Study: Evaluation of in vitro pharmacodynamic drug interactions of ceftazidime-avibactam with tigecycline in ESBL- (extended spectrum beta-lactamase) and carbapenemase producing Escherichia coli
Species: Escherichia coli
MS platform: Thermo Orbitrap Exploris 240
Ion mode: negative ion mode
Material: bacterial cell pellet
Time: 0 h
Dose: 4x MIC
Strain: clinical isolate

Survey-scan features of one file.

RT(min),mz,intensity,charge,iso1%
0.85,155.072,8.7e5,-,-
0.85,305.161,4.3e5,-,-
0.85,257.212,3.1e5,-,-
0.85,363.203,2.8e5,-,-
0.85,253.181,2.6e5,-,-
0.85,267.197,2.4e5,-,-
0.85,317.161,2.3e5,-,-
0.85,311.223,2.1e5,-,-
0.85,289.166,1.5e5,-,-
0.85,261.150,1.5e5,-,-
0.85,321.192,1.4e5,-,-
0.85,275.150,1.3e5,-,-
0.86,309.171,2.1e6,1,15
0.86,311.187,1.5e6,-,-
0.86,241.181,7.6e5,-,-
0.86,243.197,7.5e5,-,-
0.86,113.061,6.4e5,-,-
0.86,277.145,6.0e5,-,-
0.86,241.108,4.5e5,-,-
0.86,236.106,4.2e5,-,-
0.86,183.139,3.9e5,-,-
0.86,76.499,3.5e5,-,-
0.86,313.239,2.9e5,-,-
0.86,321.156,2.5e5,-,-
0.86,379.198,2.4e5,-,-
0.86,279.091,1.9e5,-,-
0.86,229.181,1.8e5,-,-
0.86,255.124,1.7e5,-,-
0.86,243.124,1.6e5,-,-
0.86,259.155,1.6e5,-,-
0.86,333.156,1.6e5,-,-
0.86,315.254,1.6e5,-,-
0.86,298.025,1.5e5,-,-
0.86,195.103,1.5e5,-,-
0.87,712.492,6.8e5,1,37
0.87,143.108,6.0e5,-,-
0.87,169.124,5.6e5,-,-
0.87,269.140,4.7e5,-,-
0.87,449.231,3.9e5,-,-
0.87,740.523,3.4e5,1,50
0.87,710.476,2.7e5,-,-
0.87,241.145,2.4e5,-,-
0.87,283.192,2.0e5,-,-
0.87,297.171,1.7e5,-,-
0.87,236.096,1.6e5,-,-
0.87,329.153,1.4e5,-,-
0.87,343.213,1.4e5,-,-
0.87,87.009,1.3e5,-,-
0.87,121.029,1.3e5,-,-
0.87,191.108,1.2e5,-,-
0.87,281.176,1.1e5,-,-
0.87,213.113,8.8e4,-,-
0.87,231.160,8.4e4,-,-
0.88,253.145,1.4e6,1,21
0.88,509.289,1.3e6,1,27
0.88,481.257,1.2e6,1,21
0.88,483.273,8.9e5,1,19
0.88,249.113,8.1e5,1,15
0.88,242.176,7.6e5,1,19
0.88,275.140,7.2e5,-,-
0.88,213.150,6.1e5,-,-
0.88,209.155,5.9e5,1,17
0.88,728.523,4.7e5,1,39
0.88,129.092,4.3e5,-,-
0.88,155.108,3.0e5,-,-
0.88,227.165,2.7e5,-,-
0.88,315.181,2.5e5,-,-
0.88,201.113,2.3e5,-,-
0.88,263.129,2.2e5,-,-
0.88,730.539,2.1e5,1,47
0.88,229.145,2.1e5,-,-
0.88,215.165,2.0e5,-,-
0.88,187.134,1.9e5,-,-
0.88,351.185,1.8e5,-,-
0.88,185.118,1.6e5,-,-
0.88,684.460,1.4e5,-,-
0.88,266.074,1.3e5,-,-
0.88,501.159,1.1e5,-,-
0.88,251.059,1.1e5,-,-
0.88,285.207,1.0e5,-,-
0.88,141.092,1.0e5,-,-
0.88,215.129,9.7e4,-,-
0.88,181.098,9.5e4,-,-
0.88,125.899,8.9e4,-,-
0.88,267.072,7.9e4,-,-
0.89,632.429,8.4e5,1,33
0.89,520.304,5.1e5,-,-
0.89,700.491,4.7e5,1,39
0.89,492.273,4.6e5,1,32
0.89,464.279,4.5e5,-,-
0.89,674.476,4.4e5,1,38
0.89,730.503,4.2e5,1,44
0.89,424.248,4.2e5,-,-
0.89,342.240,3.9e5,-,-
0.89,177.092,3.8e5,-,-
0.89,494.289,3.6e5,-,-
0.89,758.533,2.6e5,1,52
0.89,732.518,2.5e5,-,-
0.89,259.109,2.4e5,-,-
0.89,173.118,2.2e5,-,-
